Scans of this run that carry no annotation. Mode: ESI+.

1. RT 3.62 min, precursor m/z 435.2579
ProductMz & relative abundance % \\
435.2576 & 100 \\
433.2379 & 11 \\

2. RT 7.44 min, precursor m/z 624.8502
ProductMz & relative abundance % \\
623.0335 & 17 \\
622.0288 & 100 \\
558.0220 & 3 \\
540.0067 & 12 \\
477.9895 & 5 \\
475.9944 & 3 \\
455.9908 & 2 \\
393.9706 & 3 \\

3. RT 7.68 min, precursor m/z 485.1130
ProductMz & relative abundance % \\
485.1123 & 100 \\
158.9645 & 3 \\

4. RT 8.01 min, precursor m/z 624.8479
ProductMz & relative abundance % \\
623.0320 & 16 \\
622.0296 & 100 \\
558.0168 & 3 \\
540.0056 & 10 \\
477.9890 & 3 \\
475.9965 & 2 \\
455.9883 & 3 \\
413.9795 & 2 \\
393.9720 & 2 \\

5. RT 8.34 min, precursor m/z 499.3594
ProductMz & relative abundance % \\
499.3609 & 100 \\
226.9505 & 15 \\
158.9646 & 42 \\
128.9546 & 4 \\
90.9768 & 11 \\

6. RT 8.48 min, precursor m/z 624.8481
ProductMz & relative abundance % \\
623.0325 & 16 \\
622.0289 & 100 \\
558.0181 & 2 \\
540.0068 & 11 \\
477.9896 & 4 \\
475.9945 & 2 \\
455.9939 & 2 \\
393.9734 & 2 \\

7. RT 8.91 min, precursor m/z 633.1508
ProductMz & relative abundance % \\
633.1493 & 100 \\
362.8517 & 1 \\
355.0704 & 1 \\
311.2934 & 1 \\
301.0682 & 2 \\
294.9406 & 1 \\
287.0096 & 1 \\
285.0134 & 1 \\
281.0523 & 1 \\
226.9510 & 7 \\
226.8793 & 2 \\
224.0584 & 1 \\
223.0663 & 1 \\
184.8881 & 1 \\
158.9625 & 6 \\
90.9769 & 1 \\

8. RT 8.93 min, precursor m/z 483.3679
ProductMz & relative abundance % \\
483.3661 & 100 \\
481.2641 & 5 \\
242.8504 & 4 \\
228.2301 & 4 \\
184.8905 & 11 \\
90.9784 & 10 \\
82.9455 & 4 \\

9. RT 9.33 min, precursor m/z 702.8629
ProductMz & relative abundance % \\
430.9128 & 12 \\
363.8653 & 5 \\
362.9266 & 12 \\
362.8513 & 6 \\
294.8670 & 13 \\
242.9421 & 5 \\
226.9516 & 100 \\
216.9211 & 6 \\
200.9512 & 13 \\
158.9631 & 34 \\
90.9777 & 9 \\

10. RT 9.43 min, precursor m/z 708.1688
ProductMz & relative abundance % \\
708.1725 & 100 \\
404.9152 & 12 \\
336.9222 & 20 \\
310.9263 & 10 \\
310.8321 & 22 \\
232.9098 & 11 \\
226.9536 & 41 \\
200.9530 & 60 \\
158.9641 & 35 \\

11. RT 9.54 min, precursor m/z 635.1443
ProductMz & relative abundance % \\
635.1442 & 100 \\
633.1493 & 14 \\
362.8553 & 4 \\
311.2939 & 6 \\
294.8654 & 6 \\
226.9512 & 70 \\
226.8811 & 8 \\
216.9236 & 6 \\
200.9498 & 6 \\
174.9521 & 4 \\
158.9647 & 30 \\
90.9766 & 7 \\

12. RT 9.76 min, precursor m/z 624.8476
ProductMz & relative abundance % \\
623.0308 & 15 \\
622.0284 & 100 \\
558.0179 & 4 \\
540.0058 & 12 \\
477.9904 & 6 \\
475.9929 & 5 \\
455.9863 & 3 \\
415.9746 & 2 \\
413.9801 & 2 \\
393.9709 & 2 \\
226.9501 & 7 \\
216.9228 & 8 \\
200.9496 & 2 \\
158.9633 & 5 \\

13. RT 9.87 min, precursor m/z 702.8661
ProductMz & relative abundance % \\
699.9694 & 3 \\
699.4863 & 6 \\
430.9150 & 7 \\
363.9348 & 3 \\
362.9248 & 15 \\
362.8476 & 3 \\
310.8377 & 3 \\
294.9396 & 7 \\
294.8621 & 4 \\
228.9567 & 3 \\
227.9568 & 5 \\
226.9520 & 100 \\
216.9271 & 6 \\
200.9517 & 13 \\
174.9509 & 3 \\
158.9646 & 40 \\
90.9765 & 8 \\

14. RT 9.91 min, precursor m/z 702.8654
ProductMz & relative abundance % \\
699.9830 & 3 \\
699.4876 & 6 \\
698.9893 & 3 \\
430.9092 & 3 \\
363.9266 & 2 \\
362.9272 & 12 \\
362.8470 & 2 \\
294.9364 & 6 \\
294.8666 & 3 \\
227.9548 & 6 \\
226.9516 & 100 \\
216.9243 & 4 \\
200.9534 & 5 \\
158.9642 & 27 \\
90.9778 & 5 \\

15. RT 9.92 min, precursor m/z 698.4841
ProductMz & relative abundance % \\
698.4866 & 53 \\
362.9264 & 16 \\
294.9358 & 6 \\
252.8774 & 3 \\
226.9509 & 100 \\
218.9179 & 8 \\
200.9540 & 10 \\
158.9637 & 28 \\
90.9761 & 5 \\

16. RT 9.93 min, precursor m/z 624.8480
ProductMz & relative abundance % \\
623.0320 & 16 \\
622.0281 & 100 \\
558.0190 & 4 \\
540.0084 & 11 \\
477.9868 & 4 \\
475.9971 & 2 \\
393.9712 & 2 \\
226.9523 & 16 \\
218.9203 & 2 \\
216.9229 & 7 \\
158.9637 & 4 \\
90.9747 & 2 \\

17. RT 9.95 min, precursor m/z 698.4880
ProductMz & relative abundance % \\
698.4841 & 61 \\
695.4568 & 4 \\
430.9165 & 4 \\
362.9268 & 11 \\
227.9528 & 4 \\
226.9516 & 100 \\
218.9216 & 7 \\
216.9230 & 4 \\
200.9512 & 18 \\
158.9633 & 27 \\
90.9763 & 12 \\

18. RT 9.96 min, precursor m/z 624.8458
ProductMz & relative abundance % \\
623.0317 & 18 \\
622.0287 & 100 \\
558.0216 & 4 \\
540.0051 & 13 \\
477.9843 & 4 \\
475.9940 & 3 \\
455.9868 & 3 \\
393.9705 & 4 \\
226.9506 & 13 \\
218.9199 & 4 \\
216.9234 & 10 \\
200.9522 & 3 \\
158.9633 & 8 \\

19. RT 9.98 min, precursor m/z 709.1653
ProductMz & relative abundance % \\
709.1647 & 100 \\
707.4542 & 3 \\
707.1671 & 5 \\
420.9028 & 3 \\
368.8907 & 3 \\
368.7893 & 4 \\
336.9276 & 8 \\
320.8650 & 4 \\
300.8993 & 2 \\
252.8774 & 3 \\
232.9126 & 4 \\
226.9531 & 12 \\
218.9218 & 3 \\
216.9227 & 9 \\
200.9517 & 42 \\
174.9560 & 3 \\
158.9639 & 5 \\

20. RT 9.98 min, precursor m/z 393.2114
ProductMz & relative abundance % \\
393.2086 & 100 \\
158.9633 & 5 \\
90.9771 & 16 \\

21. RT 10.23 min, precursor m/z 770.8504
ProductMz & relative abundance % \\
498.9122 & 2 \\
431.9213 & 2 \\
430.9086 & 11 \\
378.9163 & 2 \\
363.9240 & 2 \\
362.9271 & 19 \\
336.9242 & 3 \\
294.9356 & 6 \\
227.9525 & 6 \\
226.9513 & 100 \\
218.9229 & 4 \\
216.9220 & 7 \\
206.8934 & 2 \\
200.9517 & 13 \\
158.9632 & 22 \\
90.9759 & 5 \\

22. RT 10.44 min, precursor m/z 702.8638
ProductMz & relative abundance % \\
430.9189 & 4 \\
362.9255 & 13 \\
294.9368 & 6 \\
227.9531 & 3 \\
226.9516 & 100 \\
218.9200 & 3 \\
216.9221 & 7 \\
200.9512 & 4 \\
158.9637 & 23 \\
90.9762 & 5 \\

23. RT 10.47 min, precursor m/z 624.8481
ProductMz & relative abundance % \\
623.0328 & 16 \\
622.0298 & 100 \\
558.0175 & 4 \\
540.0034 & 10 \\
477.9945 & 4 \\
475.9932 & 3 \\
415.9711 & 2 \\
226.9512 & 32 \\
218.9204 & 4 \\
216.9223 & 19 \\
200.9520 & 4 \\
158.9645 & 13 \\
90.9764 & 5 \\
80.9462 & 2 \\

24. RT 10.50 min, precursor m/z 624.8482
ProductMz & relative abundance % \\
623.0341 & 13 \\
622.0307 & 100 \\
558.0229 & 2 \\
540.0034 & 9 \\
477.9920 & 2 \\
352.8982 & 3 \\
226.9512 & 25 \\
218.9196 & 8 \\
216.9234 & 19 \\
200.9523 & 3 \\
158.9637 & 12 \\
90.9766 & 5 \\

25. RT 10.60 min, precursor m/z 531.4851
ProductMz & relative abundance % \\
531.4861 & 100 \\
529.3615 & 4 \\
226.9523 & 20 \\
216.9220 & 6 \\
200.9537 & 48 \\
190.9230 & 13 \\
158.9644 & 26 \\
90.9766 & 22 \\

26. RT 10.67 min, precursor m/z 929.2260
ProductMz & relative abundance % \\
929.2243 & 100 \\
588.8185 & 2 \\
556.8715 & 2 \\
520.8301 & 2 \\
490.8572 & 1 \\
488.8676 & 2 \\
462.8736 & 1 \\
454.8441 & 2 \\
430.9148 & 5 \\
422.8817 & 1 \\
420.8846 & 7 \\
396.8839 & 1 \\
394.8830 & 3 \\
386.8603 & 2 \\
384.8469 & 1 \\
362.9307 & 4 \\
356.0685 & 2 \\
355.0740 & 2 \\
354.8919 & 3 \\
352.8950 & 7 \\
326.8997 & 3 \\
294.9352 & 3 \\
226.9519 & 25 \\
218.9199 & 6 \\
216.9200 & 6 \\
200.9524 & 5 \\
158.9638 & 7 \\
90.9769 & 3 \\

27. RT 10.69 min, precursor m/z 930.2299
ProductMz & relative abundance % \\
930.2242 & 100 \\
656.8069 & 4 \\
624.8372 & 5 \\
530.8671 & 4 \\
520.8314 & 5 \\
488.8759 & 6 \\
462.8713 & 8 \\
430.9115 & 6 \\
422.8811 & 8 \\
420.8869 & 22 \\
394.8901 & 13 \\
384.8578 & 4 \\
362.9262 & 10 \\
354.8917 & 5 \\
352.8968 & 23 \\
336.9202 & 8 \\
328.9059 & 4 \\
326.9007 & 7 \\
294.9366 & 6 \\
266.8522 & 4 \\
256.9618 & 4 \\
226.9526 & 82 \\
218.9193 & 12 \\
216.9213 & 28 \\
200.9523 & 22 \\
158.9629 & 28 \\
90.9770 & 12 \\

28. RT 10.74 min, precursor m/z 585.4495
ProductMz & relative abundance % \\
585.4486 & 100 \\
583.3911 & 9 \\
582.8951 & 5 \\
529.3809 & 4 \\
244.8462 & 6 \\
226.9516 & 25 \\
216.9228 & 16 \\
200.9520 & 18 \\
190.9245 & 6 \\
158.9648 & 8 \\
90.9774 & 6 \\

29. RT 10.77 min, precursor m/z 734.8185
ProductMz & relative abundance % \\
430.9201 & 7 \\
394.8848 & 11 \\
362.9278 & 10 \\
336.9264 & 12 \\
301.2113 & 4 \\
294.9413 & 5 \\
226.9507 & 100 \\
218.9179 & 14 \\
216.9197 & 19 \\
200.9531 & 43 \\
190.9235 & 5 \\
158.9646 & 33 \\
90.9784 & 13 \\

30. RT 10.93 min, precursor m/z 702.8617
ProductMz & relative abundance % \\
430.9150 & 5 \\
362.9254 & 13 \\
294.9355 & 4 \\
227.9531 & 3 \\
226.9516 & 100 \\
218.9176 & 3 \\
216.9225 & 5 \\
200.9513 & 6 \\
158.9642 & 32 \\
90.9758 & 8 \\

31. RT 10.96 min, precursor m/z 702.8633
ProductMz & relative abundance % \\
551.3260 & 3 \\
495.2633 & 3 \\
430.9095 & 4 \\
362.9272 & 10 \\
294.9378 & 6 \\
227.9562 & 3 \\
226.9517 & 100 \\
216.9226 & 3 \\
200.9516 & 4 \\
158.9627 & 24 \\
90.9769 & 6 \\

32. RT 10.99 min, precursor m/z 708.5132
ProductMz & relative abundance % \\
706.4760 & 11 \\
706.1470 & 19 \\
705.7974 & 4 \\
705.4680 & 6 \\
665.4574 & 12 \\
664.4550 & 34 \\
663.4546 & 81 \\
608.3924 & 46 \\
607.3901 & 96 \\
552.3356 & 44 \\
551.3294 & 100 \\
497.2564 & 5 \\
496.2736 & 21 \\
495.2663 & 82 \\
495.2131 & 5 \\
440.1946 & 7 \\
439.2056 & 17 \\
368.8850 & 5 \\
336.9256 & 6 \\
242.9393 & 5 \\
232.9107 & 5 \\
226.9514 & 34 \\
216.9231 & 12 \\
200.9514 & 36 \\
174.9540 & 6 \\
158.9648 & 13 \\
90.9763 & 9 \\

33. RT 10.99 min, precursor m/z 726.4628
ProductMz & relative abundance % \\
687.4417 & 11 \\
686.4391 & 46 \\
685.4358 & 100 \\

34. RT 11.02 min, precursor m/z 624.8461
ProductMz & relative abundance % \\
623.0350 & 15 \\
622.4218 & 2 \\
622.0286 & 100 \\
558.0209 & 4 \\
540.0089 & 12 \\
477.9922 & 5 \\
455.9832 & 2 \\
393.9693 & 3 \\
352.8991 & 6 \\
294.9350 & 3 \\
226.9516 & 39 \\
218.9197 & 10 \\
216.9231 & 22 \\
200.9527 & 3 \\
158.9635 & 18 \\
90.9755 & 6 \\
80.9473 & 4 \\

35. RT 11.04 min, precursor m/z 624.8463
ProductMz & relative abundance % \\
623.0320 & 20 \\
622.0294 & 100 \\
558.0218 & 5 \\
540.0037 & 8 \\
477.9911 & 5 \\
475.9944 & 3 \\
455.9817 & 3 \\
413.9800 & 2 \\
352.9001 & 3 \\
227.9568 & 2 \\
226.9514 & 37 \\
218.9193 & 8 \\
216.9224 & 20 \\
200.9503 & 2 \\
158.9633 & 21 \\
90.9768 & 7 \\
82.9446 & 3 \\
80.9471 & 2 \\

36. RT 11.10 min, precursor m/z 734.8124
ProductMz & relative abundance % \\
430.9219 & 7 \\
396.8814 & 7 \\
362.9268 & 8 \\
336.9246 & 8 \\
326.8979 & 10 \\
294.9379 & 7 \\
284.9073 & 5 \\
226.9505 & 100 \\
218.9208 & 9 \\
216.9216 & 39 \\
206.8961 & 7 \\
200.9516 & 53 \\
190.9224 & 8 \\
158.9654 & 41 \\
90.9759 & 13 \\

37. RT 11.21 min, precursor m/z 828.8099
ProductMz & relative abundance % \\
556.8527 & 5 \\
489.8812 & 2 \\
488.8705 & 7 \\
430.9117 & 9 \\
422.8850 & 9 \\
421.8927 & 3 \\
420.8856 & 22 \\
412.8492 & 2 \\
363.9302 & 3 \\
362.9268 & 14 \\
354.8957 & 9 \\
353.9051 & 2 \\
352.8976 & 35 \\
294.9403 & 7 \\
284.9101 & 6 \\
227.9591 & 2 \\
226.9516 & 100 \\
218.9187 & 12 \\
217.9265 & 3 \\
216.9216 & 46 \\
200.9520 & 4 \\
158.9655 & 17 \\
90.9783 & 5 \\

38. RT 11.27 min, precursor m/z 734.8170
ProductMz & relative abundance % \\
394.8892 & 17 \\
362.9273 & 12 \\
352.8974 & 6 \\
342.8672 & 9 \\
336.9235 & 10 \\
326.8964 & 16 \\
294.9454 & 7 \\
284.9087 & 6 \\
276.8807 & 7 \\
226.9511 & 100 \\
218.9161 & 13 \\
216.9212 & 34 \\
200.9535 & 32 \\
158.9634 & 36 \\
90.9773 & 10 \\

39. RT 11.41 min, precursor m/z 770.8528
ProductMz & relative abundance % \\
498.9012 & 3 \\
430.9104 & 9 \\
362.9282 & 17 \\
294.9416 & 6 \\
227.9579 & 3 \\
226.9514 & 100 \\
216.9223 & 6 \\
200.9527 & 11 \\
158.9634 & 24 \\
90.9767 & 5 \\

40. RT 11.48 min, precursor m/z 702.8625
ProductMz & relative abundance % \\
430.9155 & 6 \\
362.9264 & 19 \\
294.9374 & 5 \\
227.9578 & 5 \\
226.9521 & 100 \\
216.9232 & 3 \\
200.9527 & 4 \\
158.9635 & 23 \\
90.9774 & 9 \\

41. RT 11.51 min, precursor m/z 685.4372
ProductMz & relative abundance % \\
685.4359 & 100 \\
683.4449 & 4 \\
559.5210 & 3 \\
362.9245 & 5 \\
354.8938 & 4 \\
352.8977 & 11 \\
344.8675 & 3 \\
342.8642 & 5 \\
336.9248 & 3 \\
284.9101 & 5 \\
276.8804 & 4 \\
274.8786 & 3 \\
227.9503 & 4 \\
226.9513 & 49 \\
218.9199 & 16 \\
216.9229 & 66 \\
208.8931 & 6 \\
206.8945 & 6 \\
200.9538 & 6 \\
158.9636 & 26 \\
90.9765 & 7 \\
82.9456 & 5 \\
80.9500 & 3 \\

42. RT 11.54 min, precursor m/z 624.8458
ProductMz & relative abundance % \\
623.0325 & 20 \\
622.4236 & 2 \\
622.0275 & 100 \\
621.4241 & 2 \\
558.0129 & 4 \\
540.0024 & 15 \\
477.9881 & 4 \\
475.9924 & 4 \\
420.8842 & 2 \\
415.9742 & 2 \\
413.9767 & 3 \\
393.9665 & 2 \\
354.8956 & 2 \\
352.8973 & 7 \\
294.9383 & 4 \\
284.9070 & 3 \\
227.9542 & 4 \\
226.9504 & 51 \\
218.9204 & 12 \\
216.9223 & 39 \\
200.9542 & 4 \\
158.9634 & 27 \\
90.9763 & 12 \\
80.9469 & 6 \\

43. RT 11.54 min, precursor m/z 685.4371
ProductMz & relative abundance % \\
685.4347 & 100 \\
412.8532 & 3 \\
362.9253 & 4 \\
354.8968 & 4 \\
352.8969 & 7 \\
344.8671 & 7 \\
342.8644 & 5 \\
294.9417 & 5 \\
286.9069 & 3 \\
284.9116 & 3 \\
227.9541 & 3 \\
226.9506 & 49 \\
218.9190 & 27 \\
216.9226 & 63 \\
200.9520 & 6 \\
158.9640 & 23 \\
90.9765 & 8 \\
82.9458 & 3 \\

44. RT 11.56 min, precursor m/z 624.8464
ProductMz & relative abundance % \\
623.0358 & 19 \\
622.0289 & 100 \\
621.4093 & 3 \\
558.0181 & 3 \\
540.0078 & 10 \\
477.9899 & 3 \\
475.9961 & 2 \\
455.9909 & 3 \\
413.9738 & 2 \\
393.9734 & 2 \\
352.8969 & 3 \\
226.9514 & 44 \\
218.9188 & 8 \\
216.9229 & 34 \\
200.9524 & 3 \\
158.9645 & 21 \\
90.9773 & 8 \\

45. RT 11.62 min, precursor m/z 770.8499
ProductMz & relative abundance % \\
498.9002 & 2 \\
431.9206 & 2 \\
430.9106 & 10 \\
363.9275 & 2 \\
362.9272 & 23 \\
294.9374 & 12 \\
228.9585 & 3 \\
227.9552 & 4 \\
226.9516 & 100 \\
216.9232 & 6 \\
200.9525 & 4 \\
158.9637 & 20 \\
90.9767 & 7 \\

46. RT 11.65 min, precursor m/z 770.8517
ProductMz & relative abundance % \\
430.9135 & 13 \\
363.9253 & 2 \\
362.9260 & 22 \\
352.8981 & 2 \\
294.9377 & 5 \\
227.9549 & 5 \\
226.9518 & 100 \\
216.9253 & 4 \\
200.9516 & 5 \\
158.9642 & 17 \\
90.9759 & 7 \\

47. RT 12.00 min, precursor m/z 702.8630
ProductMz & relative abundance % \\
430.9113 & 5 \\
362.9249 & 11 \\
294.9399 & 12 \\
227.9561 & 3 \\
226.9521 & 100 \\
216.9214 & 7 \\
206.8942 & 3 \\
200.9503 & 8 \\
158.9639 & 29 \\
90.9769 & 6 \\

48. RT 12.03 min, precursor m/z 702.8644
ProductMz & relative abundance % \\
430.9180 & 5 \\
362.9255 & 16 \\
345.1611 & 2 \\
294.9391 & 5 \\
227.9554 & 6 \\
226.9513 & 100 \\
218.9189 & 3 \\
216.9241 & 6 \\
200.9529 & 6 \\
158.9648 & 35 \\
90.9768 & 9 \\

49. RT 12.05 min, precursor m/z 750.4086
ProductMz & relative abundance % \\
713.3834 & 3 \\
712.3837 & 19 \\
711.3806 & 50 \\
710.3853 & 50 \\
709.3799 & 100 \\
693.3529 & 2 \\
226.9515 & 6 \\
218.9197 & 2 \\
216.9233 & 4 \\
158.9656 & 2 \\

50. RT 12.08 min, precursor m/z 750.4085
ProductMz & relative abundance % \\
713.3854 & 4 \\
712.3830 & 19 \\
711.3802 & 51 \\
710.3857 & 49 \\
709.3807 & 100 \\
693.3530 & 3 \\
226.9523 & 5 \\
216.9227 & 5 \\

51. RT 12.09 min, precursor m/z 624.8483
ProductMz & relative abundance % \\
623.0349 & 15 \\
622.0287 & 100 \\
558.0212 & 2 \\
540.0063 & 11 \\
477.9890 & 4 \\
455.9835 & 2 \\
415.9706 & 3 \\
413.9789 & 2 \\
393.9726 & 4 \\
226.9522 & 17 \\
218.9215 & 2 \\
216.9225 & 12 \\
200.9523 & 12 \\
158.9662 & 8 \\
90.9759 & 3 \\

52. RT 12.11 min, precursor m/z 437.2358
ProductMz & relative abundance % \\
437.2350 & 100 \\
435.2225 & 5 \\
252.8795 & 2 \\
184.8881 & 14 \\
158.9627 & 3 \\
107.9646 & 3 \\

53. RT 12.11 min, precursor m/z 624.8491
ProductMz & relative abundance % \\
623.0322 & 17 \\
622.0287 & 100 \\
558.0209 & 3 \\
540.0046 & 11 \\
477.9870 & 5 \\
475.9895 & 3 \\
455.9879 & 2 \\
413.9746 & 2 \\
331.9580 & 2 \\
226.9519 & 10 \\
218.9194 & 5 \\
216.9217 & 11 \\
200.9522 & 6 \\
158.9643 & 10 \\
90.9763 & 3 \\
80.9484 & 2 \\

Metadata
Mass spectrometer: impact
This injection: method: C18 RP-UHPLC, positive mode, Bruker maXis Impact; run type: blank
Dataset: SEED Sediment Samples Dec 2018
MassIVE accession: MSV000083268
